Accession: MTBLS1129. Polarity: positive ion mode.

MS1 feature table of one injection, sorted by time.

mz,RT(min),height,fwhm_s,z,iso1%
229.142,9.10,7.9e3,2,-,-
229.142,9.15,8.1e3,3,-,-
537.332,9.16,5.3e3,3,-,-
248.059,9.16,3.4e3,2,-,-
217.107,9.17,1.6e4,2,-,-
270.279,9.17,3.3e3,9,-,-
245.099,9.20,4.3e3,6,-,-
220.023,9.21,5.8e3,10,-,-
158.025,9.22,3.6e3,4,-,-
279.096,9.24,1.1e4,3,-,-
188.958,9.26,4.8e3,64,-,-
229.139,9.28,7.9e3,8,-,-
279.092,9.30,1.2e4,7,-,-
245.096,9.32,3.7e3,3,-,-
220.026,9.34,5.2e3,10,-,-
165.112,9.35,4.8e3,27,-,-
190.957,9.37,4.5e3,65,-,-
229.139,9.38,8.4e3,3,-,-
245.099,9.39,4.1e3,3,-,-
248.055,9.42,3.5e3,4,-,-
150.104,9.43,5.5e3,4,-,-
429.371,9.44,1.1e4,3,1,32
245.099,9.45,4.4e3,4,-,-
217.104,9.46,1.8e4,33,-,-
236.070,9.46,4.1e3,8,-,-
209.202,9.50,2.0e4,1,-,-
338.342,9.50,1.2e4,2,1,33
312.327,9.50,1.1e4,3,-,-
310.311,9.50,9.4e3,1,-,-
140.999,9.50,7.6e3,1,-,-
167.991,9.50,5.6e3,2,-,-
318.926,9.50,4.7e3,2,-,-
139.097,9.51,3.5e3,47,-,-
229.142,9.52,1.1e4,21,-,-
488.356,9.52,5.4e3,11,-,-
406.263,9.52,4.0e3,17,-,-
220.023,9.54,5.2e3,3,1,17
230.141,9.57,3.2e3,8,-,-
427.354,9.57,3.8e3,5,-,-
220.026,9.60,5.5e3,6,-,-
229.139,9.65,9.3e3,2,-,-
217.104,9.67,1.8e4,8,-,-
245.099,9.67,4.5e3,10,-,-
406.265,9.67,3.6e3,7,-,-
124.202,9.68,1.1e4,100,-,-
190.110,9.69,3.4e3,11,-,-
236.070,9.70,4.5e3,17,-,-
620.430,9.71,3.9e3,3,-,-
429.372,9.72,7.1e3,6,1,32
229.139,9.74,9.9e3,7,-,-
230.141,9.74,3.2e3,11,-,-
220.026,9.76,5.4e3,4,-,-
359.243,9.76,4.2e3,3,-,-
220.023,9.79,5.1e3,6,1,19
217.104,9.79,1.8e4,9,-,-
243.941,9.80,4.5e3,4,-,-
245.099,9.82,4.4e3,5,-,-
236.073,9.84,4.4e3,4,-,-
229.142,9.85,9.4e3,12,-,-
247.163,9.85,3.3e3,3,-,-
415.356,9.86,3.3e3,5,-,-
416.364,9.87,6.7e3,5,-,-
137.107,9.87,5.0e3,146,-,-
229.139,9.88,9.3e3,3,-,-
220.023,9.90,5.3e3,3,-,-
243.938,9.90,4.1e3,2,-,-
245.099,9.92,4.5e3,7,-,-
247.163,9.93,3.5e3,5,-,-
220.026,9.94,5.4e3,7,-,-
243.941,9.94,4.3e3,4,-,-
338.340,10.00,1.1e4,2,-,-
312.326,10.00,1.1e4,2,-,-
140.999,10.00,7.8e3,2,-,-
167.993,10.00,5.4e3,2,-,-
318.926,10.00,4.3e3,3,-,-
488.358,10.01,5.5e3,25,-,-
248.055,10.01,3.8e3,7,-,-
123.092,10.01,1.6e4,146,-,-
229.142,10.01,1.0e4,10,-,-
190.107,10.01,3.7e3,27,-,-
494.314,10.03,3.7e3,48,-,-
349.183,10.04,4.4e3,50,-,-
220.023,10.04,5.9e3,14,-,-
245.099,10.04,4.8e3,3,-,-
247.163,10.05,4.3e3,3,-,-
139.097,10.05,3.4e3,10,-,-
620.435,10.06,4.0e3,24,-,-
165.113,10.08,5.3e3,58,-,-
217.104,10.09,2.0e4,34,-,-
248.055,10.10,3.3e3,3,-,-
558.483,10.13,8.3e3,4,1,34
247.167,10.13,4.1e3,4,-,-
518.493,10.13,4.1e3,4,1,41
245.099,10.15,4.6e3,7,-,-
581.365,10.16,5.7e3,79,-,-
247.163,10.16,4.1e3,2,-,-
229.139,10.17,9.9e3,11,-,-
152.117,10.17,3.4e3,76,-,-
445.366,10.19,5.2e3,5,1,33
248.055,10.20,3.5e3,3,-,-
220.026,10.21,5.4e3,14,-,-
620.429,10.23,3.7e3,5,-,-
430.913,10.23,4.7e3,18,-,-
406.264,10.24,4.2e3,32,-,-
247.167,10.25,4.3e3,2,1,19
245.099,10.25,4.3e3,9,-,-
229.142,10.26,9.2e3,3,-,-
247.170,10.28,3.9e3,2,-,-
229.139,10.40,9.0e3,10,-,-
247.163,10.42,4.4e3,3,-,-
247.167,10.42,4.1e3,4,-,-
494.322,10.46,3.6e3,2,-,-
406.330,10.47,3.8e3,2,-,-
152.116,10.48,3.4e3,4,-,-
152.119,10.49,4.0e3,9,-,-
164.117,10.50,4.7e3,16,-,-
312.327,10.50,1.0e4,2,-,-
310.312,10.50,9.1e3,2,-,-
338.341,10.50,9.1e3,1,-,-
393.214,10.50,7.5e3,2,-,-
280.095,10.50,7.1e3,2,-,-
140.998,10.50,6.7e3,2,-,-
167.993,10.50,6.7e3,1,-,-
212.073,10.50,3.5e3,2,-,-
274.273,10.51,6.5e3,6,-,-
150.102,10.51,1.0e4,8,-,-
109.075,10.51,9.1e3,146,-,-
663.493,10.51,4.7e3,6,-,-
126.066,10.52,3.6e3,14,-,-
97.076,10.53,1.3e4,6,-,-
167.101,10.54,3.4e3,4,-,-
152.086,10.54,3.3e3,2,-,-
185.114,10.56,1.1e4,5,-,-
199.187,10.56,4.7e3,35,-,-
167.096,10.56,3.3e3,4,-,-
243.941,10.57,6.2e3,4,-,-
337.103,10.57,5.2e3,3,-,-
425.214,10.57,7.3e3,3,1,25
488.355,10.57,6.3e3,6,-,-
106.059,10.58,2.3e4,1,1,10
359.239,10.58,2.1e4,3,1,16
229.142,10.58,1.7e4,2,-,-
149.931,10.58,1.6e4,2,-,-
437.193,10.58,1.2e4,5,-,-
326.876,10.58,1.2e4,3,1,13
121.966,10.58,1.2e4,2,-,-
301.073,10.58,9.3e3,3,1,21
218.148,10.58,8.8e3,5,-,-
379.915,10.58,4.6e3,3,-,-
62.931,10.58,4.0e3,2,-,-
455.313,10.58,3.8e3,2,1,28
166.107,10.58,2.2e4,6,-,-
138.103,10.58,1.4e4,7,-,-
236.070,10.58,1.4e4,5,-,-
447.903,10.58,1.3e4,2,-,-
463.218,10.58,1.1e4,3,-,-
204.123,10.58,7.1e3,5,-,-
191.127,10.58,6.2e3,6,-,-
515.888,10.58,5.8e3,1,-,-
316.927,10.58,5.3e3,2,-,-
100.112,10.58,5.3e3,6,-,-
583.874,10.58,4.9e3,2,-,-
651.868,10.58,4.8e3,2,-,-
471.284,10.58,4.6e3,2,-,-
333.152,10.58,4.1e3,5,-,-
605.437,10.58,4.0e3,2,-,-
176.119,10.58,3.9e3,1,-,-
272.156,10.58,3.7e3,3,-,-
444.330,10.58,3.5e3,6,-,-
148.087,10.59,1.8e4,3,-,-
576.408,10.59,1.6e4,3,1,28
532.382,10.59,1.2e4,3,1,31
620.436,10.59,1.2e4,3,1,22
189.111,10.59,1.1e4,6,-,-
713.439,10.59,1.1e4,2,1,35
162.102,10.59,8.5e3,7,-,-
664.458,10.59,7.8e3,3,-,-
879.730,10.59,7.0e3,3,1,60
177.112,10.59,5.8e3,8,-,-
479.249,10.59,5.5e3,1,-,-
254.141,10.59,5.4e3,4,-,-
610.183,10.59,4.8e3,2,-,-
877.719,10.59,4.8e3,3,-,-
719.847,10.59,4.7e3,2,-,-
903.730,10.59,4.5e3,2,-,-
905.748,10.59,4.1e3,2,-,-
851.703,10.59,4.1e3,1,-,-
216.128,10.59,4.0e3,5,-,-
295.166,10.59,4.0e3,3,-,-
787.839,10.59,3.8e3,2,-,-
649.460,10.59,3.7e3,2,-,-
184.986,10.59,2.1e4,3,-,-
311.086,10.59,1.9e4,1,-,-
848.538,10.59,1.7e4,1,-,-
189.114,10.59,1.2e4,7,-,-
206.139,10.59,1.2e4,2,-,-
312.192,10.59,1.1e4,2,-,-
509.261,10.59,1.0e4,2,-,-
353.220,10.59,9.6e3,2,-,-
213.113,10.59,8.4e3,3,-,-
